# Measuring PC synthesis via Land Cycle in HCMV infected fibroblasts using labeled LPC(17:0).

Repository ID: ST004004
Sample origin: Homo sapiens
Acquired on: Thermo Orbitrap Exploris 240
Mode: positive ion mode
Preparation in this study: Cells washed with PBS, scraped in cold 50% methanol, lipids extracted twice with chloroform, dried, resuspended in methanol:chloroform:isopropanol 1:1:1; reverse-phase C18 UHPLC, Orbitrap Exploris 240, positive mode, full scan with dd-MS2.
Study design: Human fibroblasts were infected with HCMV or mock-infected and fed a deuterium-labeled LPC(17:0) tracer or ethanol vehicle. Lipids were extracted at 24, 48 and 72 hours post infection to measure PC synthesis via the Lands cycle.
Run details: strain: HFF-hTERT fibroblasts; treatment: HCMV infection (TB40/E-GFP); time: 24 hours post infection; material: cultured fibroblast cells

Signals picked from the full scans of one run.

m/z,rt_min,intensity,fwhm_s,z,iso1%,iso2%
207.065,1.92,6.2e4,5,-,-,-
255.123,1.93,1.2e5,8,-,-,-
366.225,1.93,9.0e4,6,-,-,-
456.977,1.93,8.4e4,4,-,-,-
996.255,1.94,1.9e5,9,-,-,-
432.098,1.94,9.1e4,19,-,-,-
257.267,1.94,7.4e4,3,-,-,-
219.102,1.94,6.3e4,9,-,-,-
259.169,1.95,6.3e5,16,-,-,-
277.180,1.95,1.7e5,9,-,-,-
369.152,1.95,1.5e5,7,-,-,-
406.280,1.95,1.3e5,25,-,-,-
444.343,1.95,1.1e5,26,-,-,-
760.190,1.95,9.3e4,29,-,-,-
311.130,1.96,5.6e5,8,1,19,-
483.353,1.96,4.1e5,29,-,-,-
346.974,1.96,3.9e5,26,-,-,-
209.117,1.96,1.9e5,14,-,-,-
417.225,1.96,1.8e5,6,-,-,-
310.134,1.96,1.6e5,9,-,-,-
247.107,1.96,1.1e5,13,-,-,-
237.185,1.96,1.0e5,19,-,-,-
516.141,1.96,9.2e4,15,-,-,-
370.741,1.96,8.2e4,4,-,-,-
495.126,1.97,5.9e5,20,-,-,-
489.243,1.97,4.7e5,24,1,45,-
448.150,1.97,2.3e5,25,-,-,-
205.122,1.97,1.8e5,6,-,-,-
477.199,1.97,1.7e5,9,-,-,-
459.252,1.97,1.3e5,8,-,-,-
458.292,1.97,1.2e5,31,-,-,-
463.247,1.97,1.1e5,6,-,-,-
486.364,1.97,1.1e5,19,-,-,-
270.243,1.97,9.5e4,11,-,-,-
412.306,1.97,7.3e4,8,-,-,-
505.218,1.98,2.1e5,7,-,-,-
848.240,1.98,1.8e5,21,-,-,-
755.252,1.98,1.6e5,14,-,-,-
375.096,1.98,1.5e5,18,-,-,-
467.074,1.98,1.3e5,14,-,-,-
482.328,1.98,1.3e5,4,-,-,-
533.251,1.98,1.1e5,10,-,-,-
542.398,1.98,1.0e5,6,-,-,-
355.137,1.98,7.5e4,9,-,-,-
559.425,1.99,7.9e5,29,-,-,-
483.292,1.99,5.9e5,6,-,-,-
347.064,1.99,5.1e5,30,-,-,-
524.375,1.99,5.0e5,9,-,-,-
488.247,1.99,2.9e5,22,-,-,-
528.295,1.99,2.6e5,6,-,-,-
454.297,1.99,2.5e5,6,1,49,-
219.175,1.99,2.1e5,11,-,-,-
723.393,1.99,1.4e5,10,-,-,-
498.304,1.99,1.4e5,6,-,-,-
425.042,1.99,1.3e5,9,-,-,-
527.299,1.99,1.2e5,10,-,-,-
387.180,1.99,8.3e4,18,-,-,-
255.159,1.99,7.1e4,6,-,-,-
490.171,2.00,5.6e5,28,1,34,-
379.248,2.00,3.5e5,13,1,33,-
460.214,2.00,2.6e5,9,-,-,-
266.173,2.00,1.3e5,3,-,-,-
339.180,2.00,1.0e5,8,-,-,-
532.255,2.00,1.0e5,8,-,-,-
265.180,2.00,9.0e4,14,-,-,-
321.030,2.00,8.3e4,4,-,-,-
295.190,2.01,9.4e4,16,-,-,-
269.128,2.01,9.3e4,4,-,-,-
496.363,2.02,1.5e5,8,-,-,-
439.057,2.02,8.5e4,6,-,-,-
233.032,2.03,9.1e4,8,-,-,-
413.254,2.03,7.8e4,18,-,-,-
452.982,2.03,7.0e4,5,-,-,-
308.763,2.03,6.5e4,9,-,-,-
304.300,2.04,2.6e5,11,-,-,-
233.154,2.04,6.6e4,6,-,-,-
484.363,2.05,1.7e5,11,-,-,-
502.126,2.05,7.4e4,4,-,-,-
410.288,2.06,8.8e4,9,-,-,-
349.061,2.06,6.8e4,7,-,-,-
453.300,2.06,6.3e4,4,-,-,-
499.382,2.07,2.8e5,37,-,-,-
338.267,2.07,2.6e5,19,-,-,-
343.296,2.07,2.6e5,19,1,27,-
240.232,2.07,1.8e5,9,-,-,-
466.314,2.07,1.7e5,8,-,-,-
254.248,2.07,6.9e4,5,-,-,-
560.427,2.08,1.9e5,24,-,-,-
516.223,2.08,1.1e5,21,-,-,-
568.145,2.10,7.9e4,6,-,-,-
835.240,2.10,6.7e4,8,-,-,-
387.098,2.13,2.4e5,28,-,-,-
404.207,2.13,7.4e4,11,-,-,-
537.166,2.14,8.2e4,9,-,-,-
409.079,2.15,1.5e5,23,-,-,-
461.231,2.15,8.2e4,9,-,-,-
541.394,2.16,2.5e5,19,-,-,-
339.270,2.16,6.2e4,8,-,-,-
502.126,2.18,8.0e4,4,-,-,-
221.190,2.18,8.0e4,8,-,-,-
477.227,2.18,7.3e4,6,-,-,-
269.129,2.18,6.9e4,12,-,-,-
700.253,2.19,8.7e4,14,-,-,-
463.208,2.20,7.3e4,4,-,-,-
386.290,2.20,7.1e4,6,-,-,-
617.466,2.21,5.4e5,26,-,-,-
602.447,2.21,1.3e5,21,-,-,-
481.211,2.21,1.2e5,24,-,-,-
486.363,2.21,7.8e4,4,-,-,-
380.251,2.21,7.6e4,8,-,-,-
302.305,2.21,7.4e4,4,-,-,-
1232.322,2.22,8.6e4,8,-,-,-
465.032,2.22,7.6e4,6,-,-,-
477.199,2.23,6.9e4,3,-,-,-
309.206,2.23,6.4e4,6,-,-,-
625.237,2.24,1.3e5,15,-,-,-
1189.303,2.24,6.3e4,4,-,-,-
208.206,2.26,1.7e5,30,-,-,-
478.316,2.26,1.3e5,16,-,-,-
530.238,2.27,4.3e5,31,1,36,-
486.212,2.27,3.5e5,31,1,33,-
404.124,2.27,2.8e5,13,-,-,-
484.363,2.27,1.6e5,24,-,-,-
665.243,2.27,1.6e5,9,-,-,-
523.379,2.27,1.5e5,11,-,-,-
525.379,2.27,1.4e5,26,-,-,-
774.989,2.27,1.3e5,16,-,-,-
296.258,2.27,1.2e5,40,-,-,-
207.065,2.27,8.1e4,9,-,-,-
379.000,2.27,6.6e4,4,-,-,-
679.258,2.28,6.7e5,12,1,24,-
622.162,2.28,5.0e5,21,1,39,-
1027.227,2.28,3.2e5,6,1,55,-
298.274,2.28,2.8e5,38,-,-,-
682.213,2.28,2.4e5,23,1,57,-
715.033,2.28,1.7e5,12,-,-,-
456.332,2.28,1.6e5,18,-,-,-
399.265,2.28,1.5e5,5,-,-,-
468.332,2.28,1.5e5,24,-,-,-
418.259,2.28,1.4e5,10,-,-,-
336.251,2.28,1.3e5,11,-,-,-
730.077,2.28,1.2e5,29,-,-,-
1176.245,2.29,7.9e5,23,-,-,-
791.158,2.29,5.6e5,18,1,44,14
1170.286,2.29,5.5e5,14,1,67,-
903.268,2.29,3.9e5,8,1,42,-
722.281,2.29,3.5e5,6,-,-,-
709.017,2.29,2.6e5,15,1,40,59
684.094,2.29,2.5e5,40,-,-,-
1219.270,2.29,2.4e5,7,1,50,-
618.469,2.29,1.7e5,9,-,-,-
720.048,2.29,1.6e5,22,-,-,-
341.066,2.29,1.6e5,8,-,-,-
874.256,2.29,1.5e5,17,-,-,-
996.371,2.29,1.4e5,8,-,-,-
687.168,2.29,1.4e5,11,-,-,-
826.931,2.29,1.3e5,8,-,-,-
797.061,2.29,1.3e5,15,-,-,-
510.359,2.29,1.2e5,8,-,-,-
1178.252,2.29,1.0e5,22,-,-,-
489.226,2.29,1.0e5,7,-,-,-
327.008,2.29,8.4e4,11,-,-,-
483.271,2.29,7.8e4,9,-,-,-
636.207,2.30,2.5e5,7,-,-,-
488.191,2.30,2.2e5,13,-,-,-
427.139,2.30,1.9e5,20,-,-,-
660.490,2.30,1.3e5,6,-,-,-
444.165,2.31,2.3e5,11,-,-,-
676.239,2.31,1.6e5,6,-,-,-
528.295,2.31,7.9e4,10,-,-,-
719.045,2.32,2.6e5,35,-,-,-
824.934,2.32,8.6e4,15,-,-,-
616.093,2.34,3.0e5,35,-,-,-
423.048,2.34,2.5e5,22,-,-,-
645.148,2.34,1.8e5,19,-,-,-
1172.293,2.34,1.6e5,8,-,-,-
221.190,2.34,9.6e4,3,-,-,-
742.052,2.34,7.5e4,3,-,-,-
662.090,2.35,2.4e5,30,-,-,-
1233.202,2.35,2.3e5,23,1,69,-
995.367,2.35,1.6e5,19,-,-,-
849.003,2.35,8.5e4,8,-,-,-
716.037,2.35,7.9e4,11,-,-,-
996.254,2.37,1.1e5,5,-,-,-
369.152,2.37,8.8e4,5,-,-,-
717.030,2.38,1.2e5,14,-,-,-
772.990,2.38,1.0e5,16,-,-,-
779.001,2.38,1.0e5,8,-,-,-
493.147,2.38,9.7e4,11,-,-,-
667.103,2.39,3.2e5,40,-,-,-
319.033,2.39,1.1e5,5,-,-,-
274.274,2.39,1.0e5,16,-,-,-
712.018,2.39,7.9e4,8,-,-,-
768.973,2.40,1.6e5,21,-,-,-
766.975,2.40,1.5e5,13,-,-,-
617.091,2.40,1.0e5,28,-,-,-
203.004,2.40,6.1e4,6,-,-,-
661.087,2.41,6.3e5,35,-,-,-
664.239,2.41,4.0e5,12,-,-,-
210.193,2.41,3.9e5,19,-,-,-
1177.248,2.41,3.2e5,14,-,-,-
723.284,2.41,1.4e5,19,-,-,-
623.166,2.41,1.2e5,10,-,-,-
463.247,2.41,1.0e5,8,-,-,-
237.112,2.41,9.8e4,5,-,-,-
652.061,2.41,9.4e4,8,-,-,-
875.259,2.41,8.6e4,17,-,-,-
865.048,2.41,8.3e4,18,-,-,-
516.243,2.41,7.6e4,21,-,-,-
445.168,2.41,7.6e4,5,-,-,-
783.017,2.41,6.9e4,14,-,-,-
253.180,2.41,6.6e4,6,-,-,-
496.326,2.41,6.2e4,5,-,-,-
426.322,2.41,6.0e4,6,-,-,-
367.238,2.42,3.4e5,15,-,-,-
307.248,2.42,3.2e5,28,-,-,-
781.015,2.42,1.0e5,18,-,-,-
650.223,2.42,9.8e4,16,-,-,-
460.214,2.42,8.8e4,11,-,-,-
447.347,2.42,7.7e4,8,-,-,-
538.163,2.42,6.8e4,7,-,-,-
309.131,2.42,6.2e4,20,-,-,-
471.165,2.43,2.0e5,18,-,-,-
704.061,2.43,1.0e5,23,-,-,-
314.269,2.43,6.8e4,6,-,-,-
359.205,2.43,6.0e4,4,-,-,-
410.288,2.44,1.2e5,9,-,-,-
721.043,2.45,1.2e5,24,-,-,-
777.004,2.45,1.2e5,27,-,-,-
729.074,2.47,2.9e5,37,-,-,-
293.175,2.47,1.5e5,27,-,-,-
272.107,2.47,1.3e5,13,-,-,-
779.001,2.47,1.0e5,8,-,-,-
663.093,2.47,9.0e4,15,-,-,-
510.360,2.47,9.0e4,6,-,-,-
399.265,2.47,7.0e4,8,-,-,-
252.232,2.47,6.7e4,26,-,-,-
641.195,2.47,6.2e4,6,-,-,-
742.052,2.47,6.2e4,21,-,-,-
533.144,2.47,6.0e4,20,-,-,-
214.918,2.48,1.1e5,23,-,-,-
849.003,2.48,8.3e4,13,-,-,-
294.243,2.48,6.4e4,11,-,-,-
718.531,2.49,1.0e5,12,-,-,-
205.122,2.49,7.6e4,9,-,-,-
769.975,2.50,7.0e4,4,-,-,-
844.991,2.50,6.4e4,21,-,-,-
327.078,2.51,1.3e5,16,-,-,-
668.107,2.52,1.4e5,35,-,-,-
787.033,2.52,1.3e5,33,-,-,-
791.044,2.53,1.0e5,19,-,-,-
445.169,2.53,9.9e4,13,-,-,-
855.020,2.53,9.5e4,23,-,-,-
793.050,2.53,8.0e4,13,-,-,-
316.284,2.53,7.4e4,5,-,-,-
996.255,2.53,7.2e4,8,-,-,-
616.177,2.53,7.2e4,31,-,-,-
426.322,2.53,6.1e4,15,-,-,-
484.254,2.54,1.3e5,13,-,-,-
676.511,2.54,1.2e5,18,-,-,-
332.958,2.54,6.9e4,11,-,-,-
732.547,2.55,5.2e5,26,1,42,-
651.057,2.55,1.5e5,25,1,42,-
637.211,2.55,1.0e5,16,-,-,-
685.097,2.55,9.8e4,9,-,-,-
1172.295,2.55,9.6e4,13,-,-,-
493.147,2.55,7.6e4,11,-,-,-
1188.298,2.55,5.9e4,4,-,-,-
1237.212,2.57,9.8e4,7,-,-,-
859.032,2.57,9.8e4,23,-,-,-
282.905,2.57,8.2e4,81,-,-,-
236.173,2.57,7.5e4,13,-,-,-
641.104,2.57,6.6e4,23,-,-,-
274.094,2.58,2.1e5,34,-,-,-
270.243,2.58,9.5e4,4,-,-,-
254.248,2.58,7.8e4,23,-,-,-
278.893,2.59,6.2e4,6,-,-,-
838.974,2.59,5.8e4,4,-,-,-
835.185,2.61,4.9e5,21,1,46,23
623.166,2.61,7.0e4,8,-,-,-
833.240,2.62,1.8e5,31,-,-,-
774.989,2.62,6.1e4,8,-,-,-
659.117,2.64,6.0e4,12,-,-,-
449.121,2.66,5.7e4,10,-,-,-
637.211,2.67,7.4e4,4,-,-,-
914.323,2.68,1.6e5,20,1,57,-
390.170,2.68,1.5e5,35,-,-,-
287.201,2.68,1.2e5,26,-,-,-
1066.298,2.69,5.8e4,20,-,-,-
295.190,2.70,6.0e4,10,-,-,-
508.361,2.70,6.0e4,20,-,-,-
223.064,2.71,1.1e5,9,-,-,-
333.335,2.73,7.4e4,47,-,-,-
468.368,2.74,1.1e5,30,-,-,-
299.162,2.75,6.1e4,16,-,-,-
237.185,2.80,1.2e5,33,-,-,-
791.592,2.81,8.9e4,21,-,-,-
278.893,2.81,6.1e4,52,-,-,-
251.201,2.83,7.1e4,37,-,-,-
200.201,2.86,3.7e5,44,1,23,-
332.331,2.91,2.5e5,51,-,-,-
790.589,2.91,2.1e5,23,-,-,-
315.196,2.91,1.6e5,33,-,-,-
268.263,2.91,1.0e5,45,1,27,-
371.327,2.92,1.1e5,9,-,-,-
357.147,2.92,6.9e4,43,-,-,-
251.143,2.99,7.4e4,35,-,-,-
367.167,3.02,6.1e4,37,-,-,-
345.185,3.03,3.6e5,42,-,-,-
840.568,3.03,5.8e4,29,1,60,-
313.143,3.04,6.6e4,28,-,-,-
752.516,3.07,1.5e5,30,1,46,-
346.188,3.07,9.3e4,44,-,-,-
708.490,3.12,1.9e5,32,-,-,-
384.208,3.12,1.9e5,28,-,-,-
1027.227,3.14,9.5e4,30,-,-,-
362.226,3.15,2.2e5,28,-,-,-
1023.275,3.17,2.5e5,37,-,-,-
637.211,3.17,8.6e4,32,-,-,-
350.893,3.19,7.5e4,69,-,-,-
1028.230,3.20,5.8e4,35,-,-,-
641.163,3.21,7.5e4,28,-,-,-
1022.271,3.22,4.4e5,37,-,-,-
259.154,3.22,3.3e5,30,-,-,-
664.463,3.22,2.0e5,32,-,-,-
486.212,3.22,9.0e4,32,-,-,-
1024.278,3.22,8.7e4,38,-,-,-
636.208,3.25,2.3e5,32,-,-,-
620.437,3.25,2.1e5,31,1,47,-
576.411,3.25,2.0e5,32,1,31,-
796.542,3.25,1.0e5,28,-,-,-
709.493,3.25,7.6e4,30,-,-,-
399.251,3.26,4.2e5,28,-,-,-
462.343,3.26,2.8e5,14,1,21,-
468.309,3.26,1.6e5,49,-,-,-
665.467,3.26,1.0e5,30,-,-,-
448.327,3.26,8.7e4,4,-,-,-
848.631,3.26,7.7e4,27,1,49,-
301.141,3.26,7.6e4,25,-,-,-
414.264,3.26,7.6e4,11,-,-,-
417.336,3.31,6.2e4,45,-,-,-
532.384,3.34,1.4e5,32,-,-,-
400.255,3.35,7.7e4,28,-,-,-
500.277,3.37,8.8e4,56,-,-,-
488.358,3.40,7.7e4,33,1,41,-
288.922,3.48,1.5e5,166,-,-,-
356.280,3.48,1.2e5,38,-,-,-
400.306,3.48,1.0e5,35,-,-,-
371.163,3.49,7.6e4,62,-,-,-
789.212,3.56,1.0e5,20,-,-,-
282.279,3.59,8.3e4,65,-,-,-
788.209,3.61,4.2e5,43,-,-,-
807.132,3.61,7.7e4,43,1,54,-
870.297,3.62,7.4e4,13,-,-,-
769.176,3.62,6.4e4,14,1,55,-
298.274,3.73,1.6e5,38,-,-,-
1215.317,3.77,7.4e4,33,1,46,-
494.324,4.00,3.8e5,49,-,-,-
1214.313,4.00,1.2e5,39,-,-,-
495.328,4.04,1.1e5,49,-,-,-
678.479,4.05,6.3e4,23,-,-,-
280.263,4.06,2.5e5,40,-,-,-
504.353,4.07,1.4e5,23,-,-,-
426.218,4.08,9.7e4,20,-,-,-
425.215,4.11,3.9e5,25,-,-,-
766.531,4.11,5.7e4,23,-,-,-
329.160,4.14,1.6e5,24,-,-,-
618.400,4.16,1.4e5,23,-,-,-
402.358,4.16,9.0e4,20,-,-,-
302.305,4.16,7.6e4,21,-,-,-
281.267,4.16,5.6e4,36,-,-,-
403.233,4.17,4.9e5,23,1,21,-
546.400,4.17,7.4e4,22,-,-,-
623.355,4.18,6.1e4,18,1,41,-
522.319,4.19,1.0e5,20,1,33,-
385.178,4.19,8.9e4,22,-,-,-
279.232,4.19,6.8e4,26,-,-,-
1062.340,4.19,6.1e4,15,1,51,-
569.343,4.19,6.0e4,20,-,-,-
545.343,4.21,1.4e5,23,-,-,-
274.274,4.24,7.9e4,38,-,-,-
544.340,4.25,4.8e5,21,-,-,-
527.296,4.25,3.2e5,17,-,-,-
546.257,4.25,2.9e5,25,-,-,-
568.340,4.25,1.5e5,24,-,-,-
570.257,4.25,1.3e5,20,1,47,-
634.453,4.25,6.8e4,22,1,49,-
250.214,4.25,6.7e4,16,-,-,-
361.274,4.26,3.8e5,23,1,21,-
385.274,4.26,2.5e5,23,1,26,-
482.324,4.26,1.3e5,28,-,-,-
590.426,4.26,8.6e4,21,1,53,-
614.244,4.26,6.5e4,9,-,-,-
524.275,4.27,5.7e5,22,1,28,-
1175.242,4.27,4.2e5,18,1,67,28
521.343,4.27,7.4e4,15,-,-,-
608.227,4.27,6.9e4,20,-,-,-
526.293,4.28,7.8e5,26,-,-,-
548.275,4.28,3.2e5,21,1,35,-
1173.296,4.28,1.1e5,16,1,26,-
